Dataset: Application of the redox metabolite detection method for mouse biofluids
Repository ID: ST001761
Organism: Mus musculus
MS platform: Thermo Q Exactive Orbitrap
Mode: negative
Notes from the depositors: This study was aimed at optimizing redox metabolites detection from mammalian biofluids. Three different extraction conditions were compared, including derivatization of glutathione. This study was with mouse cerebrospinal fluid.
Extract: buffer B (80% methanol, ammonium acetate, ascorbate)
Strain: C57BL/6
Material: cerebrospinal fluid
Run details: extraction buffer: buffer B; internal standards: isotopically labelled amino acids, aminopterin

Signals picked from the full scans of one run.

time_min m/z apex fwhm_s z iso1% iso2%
1.24 192.103 1.6e4 11 - - -
1.26 334.896 3.5e4 18 - - -
1.26 194.940 2.8e4 63 - - -
1.26 312.914 2.7e4 18 - - -
1.26 213.143 2.6e4 32 - - -
1.26 163.077 2.2e4 56 - - -
1.26 123.009 2.1e4 8 - - -
1.26 233.191 1.9e4 12 - - -
1.26 125.024 1.8e4 23 - - -
1.29 93.019 4.1e4 29 - - -
1.29 197.958 2.4e4 88 - - -
1.29 167.037 1.7e4 6 - - -
1.29 341.114 1.5e4 20 - - -
1.31 125.097 2.3e4 17 - - -
1.34 141.056 2.5e4 26 - - -
1.34 143.035 2.4e4 29 - - -
1.34 167.058 2.2e4 11 - - -
1.34 112.040 2.1e4 42 - - -
1.34 321.895 1.9e4 14 - - -
1.34 295.264 1.8e4 20 - - -
1.36 114.936 4.2e4 12 - - -
1.36 221.118 1.9e4 14 - - -
1.36 235.134 1.5e4 3 - - -
1.39 138.941 2.2e4 33 - - -
1.39 341.196 1.9e4 17 - - -
1.39 259.955 1.9e4 3 - - -
1.39 328.925 1.6e4 5 - - -
1.39 170.997 1.6e4 6 - - -
1.39 236.174 1.5e4 5 - - -
1.41 128.997 2.6e4 75 - - -
1.41 130.051 2.0e4 35 - - -
1.41 166.015 1.9e4 17 - - -
1.41 83.025 1.7e4 17 - - -
1.41 170.082 1.6e4 11 - - -
1.41 172.970 1.6e4 8 - - -
1.46 156.943 2.6e4 83 - - -
1.46 213.150 1.8e4 17 - - -
1.46 336.899 1.7e4 14 - - -
1.46 112.004 1.5e4 11 - - -
1.49 125.097 2.1e4 21 - - -
